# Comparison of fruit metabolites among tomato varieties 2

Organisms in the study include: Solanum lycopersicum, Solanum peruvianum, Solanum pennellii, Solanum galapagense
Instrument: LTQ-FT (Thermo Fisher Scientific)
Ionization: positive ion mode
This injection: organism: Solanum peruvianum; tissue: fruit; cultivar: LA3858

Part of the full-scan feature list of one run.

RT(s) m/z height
608 1249.179 2.9e4
608 1153.668 2.4e4
608 786.141 1.5e4
608 823.034 8.3e3
608 692.576 7.2e3
608 500.041 6.4e3
608 287.222 5.3e3
610 234.058 1.6e4
610 308.021 1.4e4
612 404.035 2.8e4
612 407.043 1.2e4
612 322.077 1.2e4
612 791.084 1.1e4
612 391.284 9.9e3
612 250.209 7.8e3
614 604.620 7.8e3
614 615.035 3.8e3
616 609.290 1.6e4
616 256.129 1.5e4
616 382.029 1.2e4
616 1101.657 9.6e3
616 239.112 8.1e3
616 239.212 7.5e3
617 210.061 5.2e4
617 234.061 4.9e4
617 249.206 4.0e4
617 235.182 1.3e4
619 154.086 2.8e4
619 236.184 2.6e4
619 204.086 1.5e4
619 324.207 1.1e4
619 380.036 4.9e3
621 346.113 5.8e4
621 286.103 1.2e4
621 391.283 8.0e3
621 281.008 7.5e3
623 154.086 4.7e4
623 143.118 8.2e3
624 477.207 6.8e4
624 324.129 4.1e4
624 224.186 6.1e3
626 341.155 2.2e4
626 245.077 1.6e4
626 252.217 1.0e4
628 195.113 3.1e4
628 294.264 2.6e4
628 369.186 1.3e4
630 266.232 2.1e4
632 286.103 2.1e4
632 810.878 1.1e4
632 391.284 9.8e3
633 236.184 2.7e4
633 268.104 1.8e4
635 204.087 1.3e4
635 610.294 8.3e3
635 551.853 6.0e3
637 332.134 2.0e4
637 376.041 1.8e4
637 252.217 8.5e3
637 279.159 5.6e3
639 195.088 1.4e4
641 162.076 1.1e4
641 143.118 8.1e3
643 469.353 1.3e4
643 206.102 1.2e4
643 163.060 5.7e3
643 308.091 2.7e3
645 206.066 2.8e4
645 268.104 2.1e4
645 818.410 1.6e4
645 339.155 1.5e4
645 287.222 7.7e3
645 1146.752 7.0e3
645 168.065 4.9e3
645 379.042 3.5e3
646 753.065 8.3e3
650 198.185 1.6e4
650 171.076 8.6e3
650 811.435 6.5e3
652 252.217 1.0e4
652 172.170 6.4e3
654 295.267 5.8e3
654 267.236 3.2e3
656 245.077 3.4e4
656 171.076 8.2e3
658 324.207 1.4e4
660 286.104 3.4e4
660 294.264 2.5e4
660 207.159 1.1e4
662 245.077 3.3e4
662 198.185 1.3e4
662 810.432 9.6e3
662 382.029 9.5e3
662 540.603 5.4e3
664 834.405 6.1e3
664 1139.647 6.1e3
665 429.117 2.9e4
665 541.280 1.3e4
665 204.087 1.2e4
665 819.413 6.3e3
667 249.206 3.7e4
667 810.376 1.3e4
669 308.081 3.6e4
669 268.104 1.9e4
669 252.217 1.2e4
669 308.085 6.2e3
669 245.074 4.1e3
671 613.158 5.7e4
671 403.096 1.6e4
671 1102.657 5.9e3
673 429.117 4.5e4
673 266.232 2.2e4
673 309.998 1.3e4
673 307.582 1.0e4
673 308.091 5.5e3
674 344.091 8.1e3
676 380.032 7.4e4
676 377.035 4.2e3
678 142.097 6.9e3
678 1146.752 6.2e3
680 307.084 7.6e4
680 198.185 1.4e4
680 143.118 9.1e3
680 1101.657 6.5e3
680 286.100 4.0e3
682 610.273 2.0e4
682 195.088 1.8e4
682 812.417 1.2e4
682 224.186 6.1e3
682 268.061 5.5e3
682 609.241 3.9e3
684 294.264 2.3e4
684 376.041 1.6e4
684 168.065 3.8e3
686 163.060 4.1e3
688 364.065 2.0e4
688 173.140 1.8e4
689 176.055 3.1e4
691 245.077 5.7e4
691 236.114 3.7e3
693 266.232 2.4e4
693 294.264 2.4e4
693 339.155 2.2e4
693 268.104 2.2e4
693 1118.719 1.2e4
695 625.275 5.7e3
697 377.041 4.9e4
697 470.357 4.3e3
698 818.912 1.2e4
698 812.418 8.1e3
700 376.041 1.4e4
702 382.029 1.1e4
702 229.155 1.1e4
702 811.381 5.1e3
705 420.125 7.7e4
705 249.206 3.4e4
707 176.055 7.0e4
707 511.176 4.8e4
707 236.184 2.9e4
709 268.104 5.0e4
709 284.134 2.2e4
709 609.290 1.9e4
711 380.041 5.1e3
712 173.128 5.7e4
714 322.106 2.3e4
716 179.118 3.9e4
716 348.070 3.6e4
716 610.211 8.8e3
719 540.946 2.2e4
719 381.035 1.8e4
719 810.875 8.2e3
721 236.184 2.8e4
721 470.356 5.1e3
722 369.129 6.0e4
722 182.081 3.6e4
722 223.108 3.2e4
722 610.210 9.2e3
724 375.103 4.7e4
724 205.082 3.5e4
724 392.129 3.1e4
724 903.935 1.8e4
724 796.326 1.7e4
726 269.107 3.6e4
726 189.059 1.2e4
729 328.125 4.6e4
731 313.175 2.7e4
732 138.091 5.3e4
734 236.183 3.2e4
735 386.289 4.5e4
739 390.211 4.0e4
744 268.104 4.8e4
746 236.184 3.0e4
747 892.371 2.7e4
747 951.959 1.7e4
749 198.185 1.6e4
751 253.128 4.4e4
752 285.103 4.0e4
754 249.206 3.3e4
754 540.946 2.0e4
756 270.155 7.0e4
756 505.248 6.3e4
756 590.230 1.1e4
756 204.087 1.1e4
756 168.088 9.7e3
756 1102.662 6.2e3
757 142.097 1.9e4
757 195.088 1.6e4
761 267.107 2.3e4
761 610.273 2.1e4
761 207.159 1.3e4
761 360.129 1.3e4
761 284.134 9.7e3
761 239.212 5.9e3
761 1101.659 5.5e3
763 266.232 2.4e4
763 541.280 1.1e4
763 378.139 1.1e4
763 143.118 1.0e4
765 551.853 6.2e3
767 268.061 7.6e3
767 287.222 5.2e3
767 607.263 5.1e3
769 185.165 4.6e4
769 382.029 1.0e4
771 294.264 2.5e4
771 368.170 1.4e4
771 810.878 8.7e3
773 538.127 6.2e4
773 812.274 4.0e4
773 221.092 3.3e4
773 142.097 2.0e4
773 381.035 1.4e4
773 1119.723 1.2e4
774 497.176 1.4e4
774 1139.650 7.8e3
776 236.184 3.3e4
776 205.028 1.3e4
778 294.118 7.3e4
778 322.149 3.1e4
778 885.365 3.0e4
778 315.048 2.1e4
778 1123.674 7.7e3
778 470.356 7.4e3
780 294.264 2.3e4
780 414.175 1.2e4
780 381.043 3.4e3
782 249.206 3.3e4
782 298.150 2.4e4
782 612.207 9.6e3
782 391.284 9.1e3
784 372.097 4.6e4
784 236.184 3.4e4
784 142.097 2.4e4
784 469.353 2.1e4
784 376.041 1.8e4
784 325.113 1.2e4
784 368.155 9.8e3
784 811.436 4.2e3
785 285.083 5.1e4
785 379.038 4.8e4
787 294.264 2.5e4
787 198.185 1.4e4
789 818.410 1.5e4
789 279.159 6.8e3
789 540.906 4.4e3
791 195.088 1.6e4
791 143.118 1.0e4
791 541.280 1.0e4
793 609.298 7.3e3
793 380.036 6.8e3
795 381.035 1.5e4
795 377.045 3.4e3
797 812.274 6.8e4
797 298.114 4.4e4
797 609.290 2.0e4
797 614.228 2.0e4
797 391.284 9.3e3
797 540.938 6.0e3
798 369.139 3.5e4
798 266.232 2.6e4
798 331.102 1.5e4
798 224.186 9.1e3
798 1102.661 4.6e3
798 380.041 3.7e3
800 198.185 1.4e4
804 142.098 2.3e4
804 195.087 1.6e4
804 295.267 6.0e3
804 1101.658 5.7e3
806 810.432 1.1e4
808 398.181 3.5e4
808 376.041 1.8e4
808 198.185 1.2e4
812 249.206 3.2e4
812 142.097 2.9e4
812 1118.720 1.6e4
812 252.217 1.4e4
814 177.102 3.1e4
814 266.232 2.7e4
814 218.129 1.8e4
814 819.413 8.9e3
816 294.264 2.5e4
816 239.212 8.9e3
818 470.357 5.6e3
818 236.179 3.7e3
820 198.185 1.7e4
820 609.289 1.7e4
820 551.351 9.6e3
822 540.938 5.1e3
824 380.148 2.2e4
824 305.086 2.0e4
824 381.035 1.4e4
826 160.128 6.6e4
826 266.232 2.4e4
826 322.113 1.9e4
826 279.159 7.0e3
826 811.379 6.5e3
826 376.045 5.8e3
827 551.852 5.1e3
829 369.139 2.4e4
831 818.911 1.4e4
831 391.284 1.0e4
831 252.217 1.0e4
831 1147.751 6.2e3
833 810.878 1.0e4
835 142.097 2.6e4
835 207.159 1.2e4
835 143.118 9.6e3
837 266.232 2.8e4
837 195.088 1.6e4
837 236.114 8.1e3
837 1101.657 6.3e3
839 235.177 1.3e4
841 362.144 4.6e4
841 345.118 3.7e4
841 309.997 1.2e4
841 224.185 1.1e4
842 382.029 1.1e4
844 1139.646 9.6e3
844 199.029 8.7e3
848 142.097 3.1e4
848 249.206 3.1e4
848 1102.697 2.8e4
848 324.207 1.1e4
854 207.109 5.4e4
854 142.097 2.7e4
855 414.284 5.2e4
855 166.084 4.3e4
860 610.211 1.1e4
862 343.102 2.2e4
864 351.128 4.4e4
864 382.029 1.2e4
864 1139.648 8.6e3
865 379.038 4.8e4
865 249.206 3.3e4
865 142.097 3.0e4
867 143.118 9.9e3
867 1102.662 7.5e3
869 266.165 9.7e3
872 266.232 2.6e4
872 324.207 1.0e4
872 378.042 5.6e3
876 531.317 7.2e4
876 249.206 3.2e4
877 309.144 6.3e4
877 195.087 1.2e4
877 391.284 1.1e4
877 266.160 9.9e3
877 199.029 8.5e3
877 279.159 5.9e3
879 142.097 3.7e4
879 236.184 3.6e4
879 378.039 2.2e4
879 1119.724 1.4e4
879 224.186 9.8e3
879 1495.763 8.6e3
881 220.118 6.5e4
881 584.218 5.4e4
881 1146.752 6.9e3
881 540.603 5.3e3
882 648.170 4.6e4
882 236.184 4.0e4
882 266.233 2.7e4
882 1102.663 5.3e3
884 143.118 1.1e4
886 524.197 8.1e4
886 507.170 6.0e4
886 345.118 3.8e4
888 612.208 9.8e3
890 316.085 2.7e4
890 222.043 2.7e4
890 551.852 7.4e3
891 295.139 1.4e4
891 327.107 1.2e4
893 266.232 2.5e4
893 470.357 7.7e3
895 486.160 2.2e4
895 381.035 1.9e4
895 810.377 1.4e4
897 266.162 2.4e4
